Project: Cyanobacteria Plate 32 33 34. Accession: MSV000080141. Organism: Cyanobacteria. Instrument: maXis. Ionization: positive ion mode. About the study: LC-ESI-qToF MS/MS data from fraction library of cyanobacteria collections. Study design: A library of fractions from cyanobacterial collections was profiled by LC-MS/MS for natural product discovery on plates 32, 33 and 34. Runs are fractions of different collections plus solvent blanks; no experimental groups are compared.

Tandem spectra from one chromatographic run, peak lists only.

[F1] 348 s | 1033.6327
1033.6317 ... 525
587.3854 ... 70
541.3265 ... 53
541.2829 ... 50
540.3227 ... 232
540.2560 ... 52
539.3193 ... 787
517.3264 ... 109
516.3245 ... 352
515.3193 ... 1000
331.2816 ... 59
240.2421 ... 50
239.2422 ... 53
198.1497 ... 57

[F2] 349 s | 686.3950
484.3310 ... 63
483.3267 ... 342
482.3237 ... 1000
356.2253 ... 78
355.2241 ... 338
327.2244 ... 43
243.1423 ... 92
242.1396 ... 431
210.1498 ... 183
143.0890 ... 41
142.0859 ... 539
114.0914 ... 125

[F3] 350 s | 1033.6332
1033.6292 ... 526
540.3230 ... 209
539.3177 ... 698
517.3298 ... 142
516.3196 ... 350
515.3177 ... 1000
405.2607 ... 79
355.2916 ... 66
274.1809 ... 67
226.1456 ... 108
212.1276 ... 49

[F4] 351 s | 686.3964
484.3286 ... 50
483.3260 ... 275
482.3241 ... 1000
356.2265 ... 83
355.2229 ... 351
243.1424 ... 64
242.1396 ... 548
210.1489 ... 156
143.0900 ... 56
142.0871 ... 566
114.0911 ... 211

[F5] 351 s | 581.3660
581.3668 ... 1000
579.4175 ... 78
578.3629 ... 73
539.2725 ... 112
515.3219 ... 112
503.2403 ... 94
159.1035 ... 63
145.1008 ... 56

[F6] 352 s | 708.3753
708.3754 ... 1000
689.4468 ... 105
598.3426 ... 80
550.2867 ... 109
549.2858 ... 163
508.3359 ... 116
502.2966 ... 85
501.2963 ... 63
476.3017 ... 62
341.2082 ... 66
196.1334 ... 168
186.1149 ... 68
142.0849 ... 62
114.0910 ... 62

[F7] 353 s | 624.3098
624.3064 ... 327
622.4329 ... 61
622.3107 ... 1000
622.1998 ... 48
622.0264 ... 316

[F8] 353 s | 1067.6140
1067.6130 ... 1000
573.2647 ... 42
571.3492 ... 34
515.3123 ... 32
439.2827 ... 40
388.2332 ... 56
387.2299 ... 142
227.1517 ... 44
226.1456 ... 96

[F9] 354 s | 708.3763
708.3764 ... 1000
689.4387 ... 77
598.3433 ... 149
550.2922 ... 37
549.2792 ... 103
508.3352 ... 73
405.2567 ... 38
346.1588 ... 45
276.2370 ... 37
196.1316 ... 261
192.1368 ... 58
186.1151 ... 51
156.1024 ... 33
147.0851 ... 44

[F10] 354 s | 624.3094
624.3085 ... 283
622.3100 ... 1000
622.0316 ... 359
621.4421 ... 50
547.2670 ... 92
477.9814 ... 87
476.0005 ... 76
462.2367 ... 114
351.9648 ... 91
269.9380 ... 80
196.1323 ... 79

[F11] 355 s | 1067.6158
1067.6152 ... 1000
1065.6018 ... 31
1045.6393 ... 30
919.5464 ... 25
692.4329 ... 76
595.4070 ... 20
582.3342 ... 29
573.3653 ... 24
516.3250 ... 26
515.3196 ... 37
388.2288 ... 83
387.2298 ... 75
226.1456 ... 46
198.1489 ... 27

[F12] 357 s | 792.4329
792.4321 ... 1000
583.2953 ... 28
582.3157 ... 33
581.3126 ... 101
549.2935 ... 41
313.2789 ... 42
245.1373 ... 50

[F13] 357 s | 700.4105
698.4727 ... 174
498.3370 ... 83
497.3391 ... 313
496.3371 ... 1000
370.2418 ... 141
369.2394 ... 300
257.1613 ... 115
256.1535 ... 518
211.1546 ... 105
210.1488 ... 419
201.0696 ... 80
196.1337 ... 100
156.1015 ... 666
128.1069 ... 179

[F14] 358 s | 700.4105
698.4747 ... 260
498.3432 ... 64
497.3425 ... 298
496.3383 ... 1000
424.2615 ... 62
370.2382 ... 204
369.2386 ... 133
257.1620 ... 84
256.1548 ... 544
214.1411 ... 83
210.1490 ... 412
157.1036 ... 60
156.1013 ... 431
128.1065 ... 143

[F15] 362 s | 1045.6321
918.5604 ... 74
917.5543 ... 172
916.5506 ... 212
755.4694 ... 78
600.3746 ... 69
599.3783 ... 157
560.3461 ... 142
486.2943 ... 96
388.2328 ... 251
387.2278 ... 1000
291.1699 ... 69
227.1475 ... 113
226.1438 ... 916
198.1493 ... 387

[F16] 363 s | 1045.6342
917.5547 ... 131
916.5532 ... 146
660.4151 ... 57
659.4091 ... 65
599.3774 ... 97
560.3455 ... 60
486.2979 ... 61
389.2312 ... 51
388.2314 ... 219
387.2281 ... 1000
227.1490 ... 131
226.1437 ... 810
199.1514 ... 76
198.1490 ... 406

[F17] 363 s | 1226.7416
1226.7393 ... 1000
858.5734 ... 59
857.5752 ... 79
213.1627 ... 84

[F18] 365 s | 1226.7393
1226.7397 ... 1000
859.5743 ... 56
858.5735 ... 93
857.5688 ... 64
646.4236 ... 38
533.3456 ... 40
385.2643 ... 153
360.2225 ... 36
313.1369 ... 34
296.2005 ... 35
295.2052 ... 42

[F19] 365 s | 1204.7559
859.5774 ... 108
858.5750 ... 615
857.5739 ... 1000
744.4966 ... 125
646.4227 ... 156
645.4249 ... 356
533.3441 ... 238
532.3341 ... 550
386.2753 ... 202
385.2677 ... 731
360.2258 ... 110
353.2432 ... 111
295.2006 ... 129
212.1651 ... 155

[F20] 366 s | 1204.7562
859.5771 ... 153
858.5760 ... 458
857.5726 ... 1000
744.4822 ... 106
645.4211 ... 400
533.3391 ... 139
532.3387 ... 509
386.2719 ... 157
385.2700 ... 731
360.2278 ... 162
353.2433 ... 217
295.2029 ... 198
261.1584 ... 99
212.1645 ... 277

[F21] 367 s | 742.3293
541.3185 ... 48
540.2580 ... 47
539.2591 ... 111
538.2569 ... 312
378.1783 ... 108
377.1725 ... 533
349.1769 ... 112
166.0752 ... 84
165.0763 ... 47
164.0730 ... 1000

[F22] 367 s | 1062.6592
1046.6345 ... 116
1045.6376 ... 164
916.5554 ... 139
599.3835 ... 102
565.3359 ... 77
560.3460 ... 83
515.3157 ... 102
388.2310 ... 189
387.2287 ... 1000
291.1688 ... 83
227.1484 ... 92
226.1442 ... 538
198.1488 ... 210
134.0977 ... 80

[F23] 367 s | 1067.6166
1067.6178 ... 1000
1047.6256 ... 11
1046.6350 ... 12
917.5579 ... 14
692.4348 ... 13
681.3865 ... 7
561.3445 ... 6
560.3427 ... 7
389.2301 ... 9
388.2304 ... 27
387.2297 ... 58
227.1479 ... 12
226.1438 ... 45
198.1492 ... 21

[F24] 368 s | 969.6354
969.6367 ... 1000
515.3243 ... 83
313.2792 ... 42
191.1453 ... 65

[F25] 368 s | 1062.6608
1046.6388 ... 106
1045.6334 ... 192
917.5513 ... 155
916.5544 ... 273
659.4080 ... 75
599.3787 ... 171
560.3513 ... 72
541.3366 ... 106
486.2964 ... 102
388.2314 ... 244
387.2283 ... 1000
227.1475 ... 86
226.1445 ... 631
198.1498 ... 290

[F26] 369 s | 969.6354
969.6388 ... 1000
515.3229 ... 41
475.2754 ... 36

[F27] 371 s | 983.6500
983.6528 ... 1000
963.6784 ... 32
962.6805 ... 15
961.6601 ... 16
955.6496 ... 13
409.2738 ... 13
331.2788 ... 36
314.2806 ... 22
313.2732 ... 30
313.2093 ... 20
297.2070 ... 13
295.1939 ... 23
182.1174 ... 21
142.0843 ... 24

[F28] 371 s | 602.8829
538.8454 ... 370
538.3441 ... 560
429.2907 ... 167
386.2735 ... 185
385.2713 ... 786
353.2446 ... 301
348.1938 ... 203
332.1952 ... 152
219.1135 ... 1000
213.1649 ... 150
212.1652 ... 954
191.1173 ... 280
134.0966 ... 928
130.0862 ... 182

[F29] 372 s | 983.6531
983.6537 ... 1000
963.6933 ... 14
962.6711 ... 21
795.5598 ... 10
331.2821 ... 29
314.2762 ... 14
313.2813 ... 22
313.2157 ... 17
239.2366 ... 20
182.1195 ... 16
168.1009 ... 22
143.0906 ... 17
142.0858 ... 17
114.0906 ... 11

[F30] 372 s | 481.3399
481.3377 ... 1000
425.2974 ... 157
424.7989 ... 389
417.7904 ... 169
383.2829 ... 150
381.2859 ... 143
361.2490 ... 201
313.2126 ... 156
296.1992 ... 167
186.1134 ... 265
169.1338 ... 474
168.1021 ... 154
142.0853 ... 143
100.1128 ... 231
